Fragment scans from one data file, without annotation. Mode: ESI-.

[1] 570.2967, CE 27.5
520.3041   100
295.2276   64
78.9590   27
195.1391   19
277.2170   17
293.2122   16
224.0693   10
518.2877   8
521.3068   6
113.0972   5
168.0431   5
152.9962   4
242.0806   3
296.2321   3
59.0137   3
61.9883   2

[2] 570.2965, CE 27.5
295.2276   100
520.3042   92
195.1389   23
277.2170   19
78.9590   9
521.3071   6
296.2316   5
168.0432   3
242.0803   3
61.9883   2
59.0137   2
113.0974   2

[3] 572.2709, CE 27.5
61.9883   100

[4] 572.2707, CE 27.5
61.9883   100
520.3037   35
295.2277   23
78.9591   10
195.1387   7
277.2176   6
522.3103   6
224.0691   4
521.3069   2
296.2307   2

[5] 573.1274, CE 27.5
116.9286   100
115.9207   27
573.1265   24
96.9601   16
99.9258   15
98.9559   8
59.0138   8
529.1373   5
61.9883   4
117.9289   3
71.0138   3
487.1264   3
513.2711   2
184.9182   2

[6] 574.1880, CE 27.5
78.9590   100
574.1874   45
196.8947   30
152.9959   26
179.8920   24
115.9207   18
116.9285   13
180.9000   12
556.1763   12
61.9882   10
99.9258   9
178.8840   8
80.9652   8
538.1660   8
277.2173   7
96.9696   6
141.9602   6
275.2016   6
96.9603   5
236.9258   5
98.9559   5
466.1445   4
483.1479   4
570.1584   4
114.9493   3
205.9310   3
171.0063   3
235.9178   3
526.1692   3
400.2256   2
514.1415   2
431.2219   2
172.9547   2
79.9573   2
225.0081   2
94.9807   2

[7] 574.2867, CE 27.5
61.9883   100

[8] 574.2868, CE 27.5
61.9883   100

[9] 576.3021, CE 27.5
61.9883   100
69.2022   2

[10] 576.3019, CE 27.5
61.9883   100

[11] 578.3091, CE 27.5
578.3100   100
277.1806   84
295.1913   82
78.9590   56
492.2368   51
279.1963   34
196.0377   19
251.2014   18
140.0117   17
363.2550   11
61.9883   9
152.9961   6
214.0488   6
381.2651   6
493.2406   4
278.1847   4
122.0010   3
296.1946   3
233.1909   2
518.2875   2
279.2290   2
306.1816   2
235.2052   2
293.2112   2
170.0581   2
434.2873   2

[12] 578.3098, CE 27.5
199.1339   100
578.3101   41
396.1788   21
181.1234   17
78.9590   10
363.2531   6
165.1282   5
197.1184   5
214.0477   5
61.9883   4
381.2650   4
153.1289   4
140.0116   3
179.1073   3
200.1377   3
152.9958   2
279.2329   2

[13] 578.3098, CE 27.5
295.1912   100
277.1807   83
578.3096   61
279.1962   35
492.2356   19
78.9590   17
363.2532   15
251.2023   10
61.9883   9
381.2645   8
140.0120   6
214.0482   6
296.1962   5
278.1841   4
196.0379   3
235.2066   2
161.0248   2

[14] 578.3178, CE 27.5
61.9883   100
96.9601   6

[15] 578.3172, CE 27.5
61.9883   100
96.9601   3

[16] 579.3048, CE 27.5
61.9883   100
80.9652   7
82.9610   5
277.2174   3

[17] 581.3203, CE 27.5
61.9883   100
80.9652   2
82.9610   2
279.2327   2

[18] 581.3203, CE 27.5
61.9883   100
279.2328   2

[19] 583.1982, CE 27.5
583.1986   100
78.9590   87
115.9207   37
196.8948   34
152.9958   30
179.8922   26
116.9285   22
236.9259   19
180.9004   17
178.8841   15
99.9257   9
80.9651   9
255.2328   8
475.1558   8
235.9181   7
492.1577   6
535.1748   5
547.1746   5
172.9546   5
171.0066   5
150.9801   4
96.9696   4
82.9609   4
205.9082   3
252.9208   3
94.9809   3
194.8791   3
71.0137   2
100.9337   2
206.9157   2

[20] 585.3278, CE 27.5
59.0138   100

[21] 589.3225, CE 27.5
75.0087   100

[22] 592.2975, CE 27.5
61.9883   100
293.2122   3

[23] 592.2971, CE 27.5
61.9883   100
293.2128   3

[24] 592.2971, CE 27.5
61.9883   100
80.9651   10
225.0073   3
94.9808   2

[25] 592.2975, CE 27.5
61.9883   100
59.0138   3
488.3301   2

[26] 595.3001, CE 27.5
61.9883   100
518.2861   2

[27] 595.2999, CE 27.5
61.9883   100
521.3074   27
296.2310   12
295.2278   8
78.9590   8
59.0138   6
520.3037   4
195.1390   4
278.2209   3
224.0692   2
196.1425   2
277.2168   2

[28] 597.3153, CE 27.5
61.9883   100
520.3034   2

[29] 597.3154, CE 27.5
61.9883   100
295.2273   2

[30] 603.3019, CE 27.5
88.9880   100
89.0244   26
60.9930   16
88.0039   3

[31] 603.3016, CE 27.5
88.9880   100
89.0244   32
60.9930   16
161.0241   8
133.0298   2
88.0039   2
87.0087   2

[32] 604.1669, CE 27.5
206.0821   100
164.0716   61
147.0452   20
58.0297   10
70.0297   5
61.9883   3
72.0091   3
207.0849   3
91.0552   3
96.9601   2

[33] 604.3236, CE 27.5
152.9958   100
78.9590   50
604.3255   47
277.2170   22
326.1008   19
96.9696   6
87.0090   3
474.2639   2
196.8946   2
150.9801   2
180.8997   2

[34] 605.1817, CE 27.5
78.9590   100
605.1818   67
196.8947   40
152.9958   37
115.9208   36
179.8922   31
116.9286   26
180.9000   24
236.9260   20
178.8841   14
99.9257   11
277.2168   9
587.1711   9
569.1605   8
235.9179   8
497.1407   7
171.0064   5
172.9544   5
514.1424   5
96.9697   5
150.9801   5
496.1325   4
194.8792   4
601.1498   4
252.9207   4
557.1596   4
205.9075   3
164.9044   2
278.9365   2
206.9157   2
208.8950   2
234.9104   2

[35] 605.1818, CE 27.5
78.9590   100
605.1816   58
196.8947   41
152.9957   34
115.9207   32
179.8920   29
116.9286   25
180.8999   19
236.9258   18
277.2171   12
178.8841   11
99.9258   9
569.1621   7
587.1705   7
497.1387   6
235.9178   6
172.9547   6
96.9695   5
514.1417   5
171.0070   5
150.9802   4
557.1603   4
601.1463   3
205.9074   3
161.0242   3
194.8786   3
206.9152   3
278.9362   3
252.9203   3
69.9426   2
208.8948   2
100.9336   2
181.9086   2
496.1322   2

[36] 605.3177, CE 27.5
357.2643   100
561.3275   33
327.2541   12
59.0138   9
339.2534   8
358.2673   6
562.3334   4
519.3162   4
199.1348   3
71.0136   3
101.0244   2
341.2701   2
73.0294   2

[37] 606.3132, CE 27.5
61.9883   100
80.9652   5
59.0138   2

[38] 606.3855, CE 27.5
61.9883   100
543.3908   2

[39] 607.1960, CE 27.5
78.9590   100
607.1979   73
152.9958   60
196.8945   36
179.8920   29
115.9207   28
116.9284   22
279.2324   19
236.9258   18
180.8999   17
99.9260   9
178.8846   9
280.2360   9
235.9175   7
96.9694   6
571.1794   6
499.1555   6
589.1877   5
150.9803   5
172.9545   5
516.1572   5
171.0064   5
161.0241   4
153.9990   3
559.1804   3
208.8952   3
433.2358   2
205.9076   2
278.9363   2

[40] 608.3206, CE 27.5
88.9880   100
60.9931   14
89.0245   14
279.2325   5
88.0041   4
78.9590   3

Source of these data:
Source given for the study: Canna indica
MS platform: Q Exactive
Dataset: Reference metabolome of Canna indica, several tissues, redundant spectra removed
